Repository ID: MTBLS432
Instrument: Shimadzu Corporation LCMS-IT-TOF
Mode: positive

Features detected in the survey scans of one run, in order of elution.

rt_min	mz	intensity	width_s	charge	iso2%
4.88	228.082	2.6e4	5	-	-
4.91	219.006	6.8e4	6	-	-
4.95	247.569	2.3e4	11	-	-
4.98	379.075	7.9e4	5	-	-
4.98	277.005	6.8e4	8	-	-
5.00	285.051	1.4e5	5	-	-
5.00	261.196	1.0e5	5	-	-
5.03	151.039	9.6e4	4	-	-
5.03	231.278	8.0e4	4	-	-
5.06	424.034	7.2e4	8	-	-
5.08	390.030	6.6e4	4	-	-
5.08	328.068	3.8e4	6	-	-
5.08	452.057	2.6e4	9	-	-
5.13	282.987	9.0e4	9	-	-
5.13	274.980	3.3e4	8	-	-
5.13	247.278	1.9e4	5	-	-
5.15	560.980	1.3e5	8	-	-
5.15	261.304	1.2e5	8	-	-
5.15	174.987	4.7e4	13	-	-
5.15	261.889	4.2e4	8	-	-
5.16	358.976	6.8e4	5	-	-
5.16	181.051	5.7e4	10	-	-
5.16	576.948	3.9e4	6	-	-
5.16	360.928	2.9e4	12	-	-
5.18	173.993	4.4e4	20	-	-
5.23	457.977	2.3e4	7	-	-
5.25	426.972	9.8e4	8	-	-
5.25	242.015	2.9e4	6	-	-
5.26	231.348	3.9e4	8	-	-
5.28	231.278	4.6e4	7	-	-
5.28	151.042	4.1e4	8	-	-
5.28	504.135	3.2e4	4	-	-
5.31	307.104	8.8e4	7	-	-
5.36	464.072	3.6e4	5	-	-
5.38	415.083	2.3e4	11	-	-
5.40	395.150	4.3e4	7	-	-
5.41	475.135	6.8e4	5	-	-
5.41	276.997	2.3e4	16	-	-
5.43	350.093	8.1e4	4	-	-
5.43	231.342	3.3e4	7	-	-
5.45	361.106	1.2e5	10	-	-
5.45	187.007	1.1e5	5	-	-
5.45	227.995	4.8e4	8	-	-
5.45	431.185	2.6e4	9	-	-
5.46	270.009	1.2e5	4	-	-
5.46	215.996	9.5e4	10	-	-
5.48	371.083	6.4e4	4	-	-
5.48	226.975	3.8e4	7	-	-
5.50	376.089	4.0e4	8	-	-
5.51	258.989	6.2e4	10	-	-
5.53	255.048	6.0e4	9	-	-
5.55	296.977	8.4e4	6	-	-
5.56	375.090	8.5e4	7	-	-
5.58	307.092	7.6e4	6	-	-
5.58	337.147	3.0e4	9	-	-
5.61	486.121	1.0e5	6	-	-
5.61	204.294	8.7e4	4	-	-
5.63	658.067	8.0e4	5	-	-
5.63	351.035	3.6e4	6	-	-
5.65	473.147	6.4e4	8	-	-
5.65	159.033	5.2e4	4	-	-
5.71	277.005	8.2e4	8	-	-
5.71	559.090	4.3e4	6	-	-
5.73	284.026	1.1e5	10	-	-
5.73	491.099	9.2e4	5	-	-
5.75	234.076	6.7e4	11	-	-
5.78	407.067	5.9e4	6	-	-
5.78	226.976	3.6e4	7	-	-
5.80	179.033	1.1e5	4	-	-
5.80	259.289	6.5e4	4	-	-
5.81	312.005	1.2e5	5	-	-
5.83	245.010	1.2e5	5	-	-
5.83	350.136	2.9e4	7	-	-
5.85	437.074	3.8e4	4	-	-
5.88	191.018	8.4e4	5	-	-
5.93	302.031	5.3e4	5	-	-
5.93	449.112	3.0e4	8	-	-
5.95	326.979	5.2e4	6	-	-
5.96	226.975	6.4e4	11	-	-
5.96	259.289	3.6e4	5	-	-
6.00	284.124	3.6e4	8	-	-
6.01	179.033	9.8e4	8	-	-
6.01	347.037	7.8e4	8	-	-
6.01	545.060	4.0e4	7	-	-
6.03	337.139	1.2e5	6	-	-
6.03	439.073	5.2e4	9	-	-
6.05	264.084	9.3e4	3	-	-
6.06	293.122	1.2e5	4	-	-
6.08	263.003	1.3e5	6	-	-
6.10	212.535	5.5e4	9	-	-
6.10	447.472	1.9e4	10	-	-
6.11	212.271	7.4e4	11	-	-
6.11	470.071	4.1e4	7	-	-
6.11	427.005	2.6e4	6	-	-
6.13	302.030	3.7e4	8	-	-
6.15	306.039	4.6e4	8	-	-
6.15	691.937	4.1e4	9	-	-
6.16	245.012	1.3e5	9	-	-
6.20	256.981	3.2e4	6	-	-
6.21	264.986	3.9e4	10	-	-
